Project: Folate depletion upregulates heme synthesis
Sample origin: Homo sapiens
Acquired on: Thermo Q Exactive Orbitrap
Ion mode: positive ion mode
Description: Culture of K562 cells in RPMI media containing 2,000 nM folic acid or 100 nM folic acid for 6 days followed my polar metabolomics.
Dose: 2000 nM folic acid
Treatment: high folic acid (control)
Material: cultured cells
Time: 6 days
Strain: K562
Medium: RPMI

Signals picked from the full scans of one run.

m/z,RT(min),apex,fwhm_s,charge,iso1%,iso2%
293.134,3.94,1.2e5,17,-,-,-
707.542,3.94,1.1e5,17,-,-,-
215.067,3.98,9.1e5,35,-,-,-
338.108,3.98,9.1e5,45,1,13,-
124.040,3.98,6.1e5,17,-,-,-
207.088,3.98,5.8e5,17,-,-,-
377.119,3.98,5.6e5,26,-,-,-
246.061,3.98,4.2e5,37,-,-,-
266.025,3.98,3.6e5,26,-,-,-
157.170,3.98,3.3e5,54,-,-,-
190.035,3.98,1.8e5,13,-,-,-
380.119,3.98,1.7e5,9,-,-,-
316.066,3.98,1.6e5,19,-,-,-
784.584,3.98,1.6e5,32,-,-,-
318.119,3.98,1.6e5,15,-,-,-
140.046,3.98,1.4e5,9,-,-,-
211.181,3.98,1.3e5,35,-,-,-
84.509,3.98,1.3e5,15,-,-,-
200.165,3.98,1.1e5,32,-,-,-
119.090,3.98,1.1e5,11,-,-,-
289.067,4.01,1.5e6,15,1,12,17
227.103,4.01,1.5e6,24,1,10,10
213.087,4.01,1.1e6,28,-,-,-
343.064,4.01,6.4e5,45,-,-,-
332.061,4.01,6.3e5,37,-,-,-
292.103,4.01,6.3e5,26,-,-,-
206.103,4.01,5.6e5,35,-,-,-
162.040,4.01,5.2e5,24,-,-,-
143.062,4.01,4.9e5,13,-,-,-
301.103,4.01,4.8e5,32,-,-,-
395.130,4.01,4.1e5,26,-,-,-
255.061,4.01,3.9e5,26,-,-,-
189.087,4.01,3.0e5,28,-,-,-
304.103,4.01,2.8e5,32,-,-,-
226.083,4.01,2.8e5,26,-,-,-
329.098,4.01,2.5e5,32,-,-,-
119.086,4.01,2.4e5,52,-,-,-
341.098,4.01,2.3e5,30,-,-,-
228.098,4.01,2.3e5,48,-,-,-
154.050,4.01,2.3e5,28,-,-,-
210.088,4.01,2.2e5,19,-,-,-
114.055,4.01,2.0e5,13,-,-,-
182.092,4.01,1.8e5,52,-,-,-
282.059,4.01,1.7e5,19,-,-,-
783.572,4.01,1.6e5,13,-,-,-
277.103,4.01,1.6e5,35,-,-,-
402.065,4.01,1.5e5,26,-,-,-
116.034,4.01,1.4e5,15,-,-,-
318.130,4.01,1.4e5,13,-,-,-
425.141,4.01,1.4e5,17,-,-,-
331.064,4.01,1.3e5,22,-,-,-
128.071,4.01,1.2e5,9,-,-,-
390.104,4.01,1.2e5,22,-,-,-
181.050,4.01,1.1e5,17,-,-,-
216.099,4.01,1.1e5,13,-,-,-
252.108,4.05,1.5e6,17,-,-,-
184.024,4.05,8.3e5,26,-,-,-
366.140,4.05,6.4e5,41,-,-,-
233.113,4.05,4.8e5,45,-,-,-
274.104,4.05,4.1e5,17,-,-,-
195.077,4.05,2.6e5,32,-,-,-
202.035,4.05,2.3e5,26,-,-,-
140.034,4.05,1.8e5,24,-,-,-
189.059,4.05,1.6e5,13,-,-,-
266.077,4.05,1.5e5,30,-,-,-
156.077,4.05,1.5e5,13,-,-,-
323.087,4.05,1.4e5,28,-,-,-
236.077,4.05,1.4e5,11,-,-,-
138.066,4.05,1.4e5,9,-,-,-
180.079,4.05,1.4e5,30,-,-,-
199.061,4.05,1.4e5,15,-,-,-
267.098,4.05,1.4e5,19,-,-,-
242.114,4.05,1.3e5,35,-,-,-
259.056,4.05,1.2e5,11,-,-,-
214.083,4.05,1.0e5,11,-,-,-
295.140,4.08,7.5e5,19,-,-,-
139.087,4.08,4.3e5,19,-,-,-
422.093,4.08,3.9e5,30,-,-,-
298.150,4.08,3.8e5,17,-,-,-
179.093,4.08,3.3e5,13,-,-,-
212.103,4.08,3.3e5,22,-,-,-
234.061,4.08,3.3e5,35,-,-,-
233.066,4.08,3.1e5,39,-,-,-
280.114,4.08,2.4e5,13,-,-,-
294.072,4.08,2.2e5,28,-,-,-
115.050,4.08,1.8e5,9,-,-,-
157.091,4.08,1.7e5,15,-,-,-
346.114,4.08,1.7e5,19,-,-,-
324.119,4.08,1.5e5,24,-,-,-
347.109,4.08,1.3e5,9,-,-,-
384.151,4.08,1.2e5,9,-,-,-
95.024,4.12,9.0e5,13,-,-,-
314.092,4.12,7.7e5,17,-,-,-
178.071,4.12,5.0e5,30,-,-,-
321.129,4.12,4.6e5,37,-,-,-
185.101,4.12,4.4e5,15,-,-,-
164.035,4.12,3.8e5,35,-,-,-
138.055,4.12,3.4e5,24,-,-,-
370.125,4.12,2.4e5,19,-,-,-
113.035,4.12,2.4e5,11,-,-,-
285.108,4.12,1.7e5,26,-,-,-
278.124,4.12,1.6e5,32,-,-,-
121.076,4.12,1.5e5,13,-,-,-
180.095,4.12,1.4e5,15,-,-,-
172.116,4.12,1.0e5,9,-,-,-
81.045,4.16,1.5e6,13,-,-,-
105.063,4.16,1.2e6,13,-,-,-
87.052,4.16,8.9e5,13,-,-,-
330.102,4.16,6.2e5,15,-,-,-
200.103,4.16,2.4e5,52,-,-,-
158.094,4.16,1.6e5,11,-,-,-
303.071,4.16,1.0e5,19,-,-,-
414.178,4.19,1.1e6,11,-,-,-
181.071,4.19,8.1e5,15,-,-,-
149.045,4.19,6.0e5,15,-,-,-
413.182,4.19,3.5e5,11,-,-,-
275.074,4.19,2.3e5,19,-,-,-
117.066,4.19,1.2e5,11,-,-,-
146.981,4.19,1.0e5,11,-,-,-
272.124,4.19,1.0e5,13,-,-,-
182.045,4.23,1.2e6,37,-,-,-
143.075,4.23,2.7e5,9,-,-,-
307.026,4.23,2.5e5,15,-,-,-
247.045,4.23,2.4e5,15,-,-,-
134.118,4.23,2.3e5,11,-,-,-
209.056,4.23,2.2e5,41,-,-,-
373.142,4.23,2.2e5,9,-,-,-
368.136,4.23,1.7e5,17,-,-,-
259.045,4.23,1.6e5,15,-,-,-
198.098,4.23,1.5e5,13,-,-,-
297.071,4.23,1.5e5,45,-,-,-
196.109,4.23,1.3e5,13,-,-,-
127.039,4.23,1.3e5,13,-,-,-
163.133,4.23,1.1e5,9,-,-,-
162.076,4.26,1.3e6,30,-,-,-
242.066,4.26,1.0e6,37,-,-,-
300.069,4.26,6.6e5,22,1,19,60
139.050,4.26,5.2e5,37,-,-,-
323.145,4.26,4.2e5,19,-,-,-
214.035,4.26,3.0e5,41,-,-,-
251.088,4.26,2.6e5,17,-,-,-
331.131,4.26,2.2e5,9,-,-,-
172.108,4.26,2.1e5,9,-,-,-
218.103,4.26,2.0e5,45,-,-,-
188.092,4.26,1.4e5,19,-,-,-
406.099,4.26,1.2e5,15,-,-,-
251.000,4.26,1.1e5,15,-,-,-
148.982,4.26,1.1e5,19,-,-,-
285.072,4.26,1.1e5,9,-,-,-
143.087,4.30,3.9e5,11,-,-,-
480.136,4.30,3.5e5,28,-,-,-
136.062,4.30,1.8e5,17,-,-,-
143.127,4.30,1.7e5,9,-,-,-
263.088,4.30,1.6e5,11,-,-,-
181.037,4.30,1.6e5,24,-,-,-
268.103,4.30,1.2e5,17,-,-,-
158.081,4.30,1.1e5,13,-,-,-
316.043,4.30,1.0e5,9,-,-,-
140.046,4.34,1.1e6,15,-,-,-
197.092,4.34,8.1e5,22,-,-,-
107.061,4.34,7.7e5,15,-,-,-
143.076,4.34,6.2e5,11,-,-,-
398.166,4.34,4.5e5,19,-,-,-
370.135,4.34,3.0e5,19,-,-,-
296.035,4.34,1.6e5,17,-,-,-
229.034,4.34,1.4e5,9,-,-,-
280.129,4.34,1.3e5,15,-,-,-
236.077,4.34,1.2e5,15,-,-,-
361.075,4.34,1.1e5,15,-,-,-
143.088,4.37,3.8e5,11,-,-,-
375.090,4.37,2.8e5,17,-,-,-
222.061,4.37,2.7e5,19,-,-,-
321.056,4.37,2.0e5,9,-,-,-
143.074,4.37,1.7e5,13,-,-,-
808.585,4.37,1.6e5,17,-,-,-
196.072,4.37,1.3e5,9,-,-,-
112.007,4.37,1.1e5,11,-,-,-
214.119,4.41,6.1e5,47,-,-,-
191.049,4.41,5.0e5,22,-,-,-
255.050,4.41,3.3e5,39,-,-,-
141.114,4.41,3.1e5,17,-,-,-
452.104,4.41,3.0e5,19,-,-,-
238.092,4.41,1.6e5,24,-,-,-
140.034,4.41,1.2e5,15,-,-,-
273.072,4.44,7.8e5,17,-,-,-
220.109,4.44,7.2e5,15,-,-,-
206.048,4.44,7.1e5,9,-,-,-
190.071,4.44,6.1e5,17,-,-,-
123.055,4.44,5.6e5,24,-,-,-
121.040,4.44,4.7e5,17,-,-,-
88.022,4.44,4.4e5,9,-,-,-
258.074,4.44,3.5e5,15,-,-,-
273.108,4.44,2.8e5,71,-,-,-
218.080,4.44,2.6e5,17,-,-,-
149.035,4.44,2.5e5,13,-,-,-
286.092,4.44,2.4e5,78,-,-,-
331.077,4.44,1.8e5,19,-,-,-
313.067,4.44,1.4e5,37,-,-,-
359.109,4.44,1.3e5,24,-,-,-
184.097,4.48,1.4e6,13,-,-,-
253.082,4.48,1.3e6,13,1,12,-
296.088,4.48,1.3e6,17,-,-,-
201.040,4.48,1.2e6,17,-,-,-
218.139,4.48,1.1e6,19,1,12,-
226.032,4.48,7.7e5,13,-,-,-
221.077,4.48,5.7e5,11,-,-,-
172.024,4.48,5.0e5,11,-,-,-
275.124,4.48,4.3e5,13,-,-,-
90.055,4.48,4.1e5,34,-,-,-
240.072,4.48,4.0e5,15,-,-,-
221.116,4.48,3.8e5,13,-,-,-
511.166,4.48,3.0e5,9,-,-,-
109.040,4.48,2.3e5,13,-,-,-
406.098,4.48,1.9e5,15,-,-,-
322.094,4.48,1.7e5,9,-,-,-
446.091,4.48,1.5e5,9,-,-,-
205.035,4.48,1.5e5,11,-,-,-
293.207,4.48,1.3e5,9,-,-,-
174.113,4.48,1.2e5,9,-,-,-
271.056,4.48,1.1e5,11,-,-,-
290.153,4.52,9.2e5,15,-,-,-
181.061,4.52,5.7e5,24,-,-,-
336.110,4.52,5.1e5,9,-,-,-
424.109,4.52,2.2e5,13,-,-,-
246.114,4.52,2.0e5,13,-,-,-
261.061,4.52,1.8e5,28,-,-,-
146.081,4.52,1.6e5,15,-,-,-
357.093,4.52,1.6e5,13,-,-,-
299.124,4.52,1.4e5,9,-,-,-
250.056,4.52,1.4e5,9,-,-,-
325.065,4.52,1.3e5,9,-,-,-
354.103,4.55,1.5e6,17,1,12,-
375.119,4.55,1.2e6,17,1,22,-
432.144,4.55,1.1e6,13,1,16,-
353.117,4.55,8.3e5,24,1,14,-
382.135,4.55,4.9e5,22,-,-,-
361.173,4.55,4.8e5,13,-,-,-
220.028,4.55,4.1e5,39,-,-,-
188.046,4.55,4.1e5,13,-,-,-
303.082,4.55,3.5e5,19,-,-,-
283.051,4.55,3.4e5,17,-,-,-
687.216,4.55,3.1e5,35,-,-,-
318.185,4.55,2.8e5,15,-,-,-
114.066,4.55,2.3e5,22,-,-,-
285.072,4.55,2.3e5,26,-,-,-
321.056,4.55,2.1e5,9,-,-,-
324.092,4.55,1.9e5,19,-,-,-
421.199,4.55,1.8e5,9,-,-,-
374.072,4.55,1.8e5,11,-,-,-
286.104,4.55,1.8e5,11,-,-,-
243.078,4.55,1.6e5,9,-,-,-
183.040,4.55,1.4e5,11,-,-,-
774.599,4.55,1.4e5,9,-,-,-
322.104,4.55,1.3e5,11,-,-,-
316.066,4.55,1.3e5,13,-,-,-
337.077,4.59,1.3e6,17,-,-,-
245.027,4.59,9.0e5,17,-,-,-
524.126,4.59,6.0e5,15,-,-,-
153.030,4.59,4.9e5,15,-,-,-
121.003,4.59,4.2e5,15,-,-,-
174.040,4.59,3.2e5,24,-,-,-
123.019,4.59,3.0e5,13,-,-,-
192.051,4.59,2.8e5,22,-,-,-
404.083,4.59,2.7e5,22,-,-,-
409.109,4.59,2.7e5,15,-,-,-
133.061,4.59,2.5e5,11,-,-,-
267.009,4.59,2.5e5,17,-,-,-
334.077,4.59,2.3e5,67,-,-,-
233.163,4.59,2.2e5,11,-,-,-
375.033,4.59,1.8e5,9,-,-,-
784.584,4.59,1.8e5,24,-,-,-
745.593,4.59,1.7e5,50,-,-,-
84.509,4.59,1.5e5,22,-,-,-
414.065,4.59,1.3e5,11,-,-,-
704.578,4.59,1.3e5,9,-,-,-
83.013,4.62,1.3e6,17,-,-,-
132.066,4.62,4.9e5,43,-,-,-
432.114,4.62,4.8e5,26,-,-,-
101.035,4.62,4.7e5,13,-,-,-
329.050,4.62,4.5e5,11,-,-,-
128.034,4.62,4.5e5,22,-,-,-
516.099,4.62,4.3e5,11,-,-,-
156.077,4.62,4.3e5,26,-,-,-
358.077,4.62,3.9e5,17,-,-,-
189.052,4.62,3.0e5,17,-,-,-
159.029,4.62,2.8e5,15,-,-,-
118.082,4.62,2.5e5,13,-,-,-
189.040,4.62,2.3e5,11,-,-,-
392.083,4.62,2.0e5,26,-,-,-
579.131,4.62,1.9e5,9,-,-,-
361.124,4.62,1.7e5,11,-,-,-
115.039,4.62,1.6e5,9,-,-,-
813.684,4.62,1.6e5,13,-,-,-
200.165,4.62,1.6e5,19,-,-,-
74.098,4.62,1.5e5,17,-,-,-
735.572,4.62,1.4e5,15,-,-,-
310.113,4.62,1.4e5,9,-,-,-
72.081,4.62,1.4e5,9,-,-,-
810.599,4.62,1.4e5,9,-,-,-
111.056,4.66,1.3e6,19,-,-,-
220.045,4.66,1.3e6,17,-,-,-
215.139,4.66,1.1e6,24,-,-,-
351.032,4.66,7.7e5,11,-,-,-
374.120,4.66,7.0e5,11,-,-,-
408.054,4.66,6.3e5,22,-,-,-
196.108,4.66,5.3e5,17,-,-,-
203.049,4.66,4.7e5,19,-,-,-
367.007,4.66,4.3e5,11,-,-,-
127.039,4.66,4.0e5,15,-,-,-
232.019,4.66,2.7e5,19,-,-,-
316.086,4.66,2.6e5,19,-,-,-
188.019,4.66,2.6e5,17,-,-,-
718.574,4.66,2.5e5,48,-,-,-
437.141,4.66,2.0e5,35,-,-,-
171.022,4.66,1.9e5,13,-,-,-
720.589,4.66,1.9e5,28,-,-,-
185.032,4.66,1.9e5,63,-,-,-
412.109,4.66,1.8e5,17,-,-,-
346.076,4.66,1.7e5,17,-,-,-
202.035,4.66,1.7e5,22,-,-,-
283.092,4.66,1.5e5,17,-,-,-
156.029,4.69,6.5e5,22,-,-,-
299.088,4.69,4.8e5,30,-,-,-
274.054,4.69,3.8e5,22,-,-,-
348.093,4.69,3.7e5,26,-,-,-
144.029,4.69,2.0e5,26,-,-,-
774.636,4.69,1.6e5,17,-,-,-
232.129,4.73,1.6e6,17,-,-,-
187.072,4.73,9.7e5,19,-,-,-
229.155,4.73,7.1e5,22,-,-,-
238.032,4.73,6.5e5,22,-,-,-
209.053,4.73,6.3e5,15,-,-,-
227.139,4.73,4.2e5,84,-,-,-
292.060,4.73,3.5e5,17,-,-,-
166.078,4.73,3.1e5,15,-,-,-
193.084,4.73,2.6e5,19,-,-,-
286.140,4.73,2.5e5,50,-,-,-
269.113,4.73,2.3e5,24,-,-,-
242.085,4.73,1.7e5,35,-,-,-
763.595,4.73,1.5e5,13,-,-,-
194.066,4.73,1.3e5,13,-,-,-
240.098,4.73,1.3e5,9,-,-,-
270.109,4.73,1.2e5,9,-,-,-
99.008,4.73,1.1e5,11,-,-,-
237.072,4.73,1.1e5,9,-,-,-
337.065,4.77,5.8e5,22,-,-,-
230.077,4.77,2.5e5,17,-,-,-
327.082,4.77,2.5e5,52,-,-,-
230.114,4.77,2.4e5,26,-,-,-
231.061,4.77,2.2e5,26,-,-,-
198.077,4.77,1.1e5,13,-,-,-
191.067,4.80,1.1e6,15,-,-,-
149.060,4.80,1.1e6,17,-,-,-
287.124,4.80,9.2e5,19,-,-,-
131.049,4.80,9.2e5,15,-,-,-
352.151,4.80,6.3e5,11,-,-,-
118.065,4.80,4.9e5,15,-,-,-
107.049,4.80,4.0e5,13,-,-,-
111.081,4.80,2.9e5,13,-,-,-
202.085,4.80,2.8e5,32,-,-,-
309.106,4.80,2.6e5,15,-,-,-
229.046,4.80,2.5e5,13,-,-,-
179.046,4.80,2.3e5,15,-,-,-
305.061,4.80,2.1e5,30,-,-,-
235.093,4.80,2.1e5,22,-,-,-
154.050,4.80,2.1e5,37,-,-,-
222.097,4.80,1.9e5,24,-,-,-
243.062,4.80,1.9e5,30,-,-,-
410.175,4.80,1.8e5,11,-,-,-
77.039,4.80,1.7e5,13,-,-,-
338.342,4.80,1.6e5,78,-,-,-
291.071,4.80,1.6e5,28,-,-,-
176.056,4.80,1.5e5,22,-,-,-
299.124,4.80,1.5e5,17,-,-,-
790.622,4.80,1.5e5,9,-,-,-
334.125,4.80,1.3e5,9,-,-,-
91.054,4.80,1.2e5,11,-,-,-
361.075,4.80,1.1e5,9,-,-,-
127.050,4.84,1.0e6,26,-,-,-
187.108,4.84,7.7e5,15,-,-,-
175.111,4.84,7.2e5,13,-,-,-
206.103,4.84,6.8e5,22,-,-,-
206.049,4.84,6.5e5,26,-,-,-
216.087,4.84,6.3e5,95,-,-,-
166.079,4.84,5.0e5,13,-,-,-
128.102,4.84,4.6e5,15,-,-,-
259.056,4.84,3.7e5,30,-,-,-
203.067,4.84,3.0e5,24,-,-,-
184.024,4.84,2.4e5,24,-,-,-
121.078,4.84,2.1e5,13,-,-,-
350.108,4.84,2.1e5,19,-,-,-
167.082,4.84,2.0e5,30,-,-,-
120.087,4.84,1.8e5,11,-,-,-
166.029,4.84,1.7e5,9,-,-,-
257.113,4.84,1.6e5,63,-,-,-
297.071,4.84,1.6e5,56,-,-,-
116.071,4.84,1.3e5,15,-,-,-
222.061,4.87,4.4e5,30,-,-,-
120.077,4.87,4.4e5,13,-,-,-
134.081,4.87,4.1e5,15,-,-,-
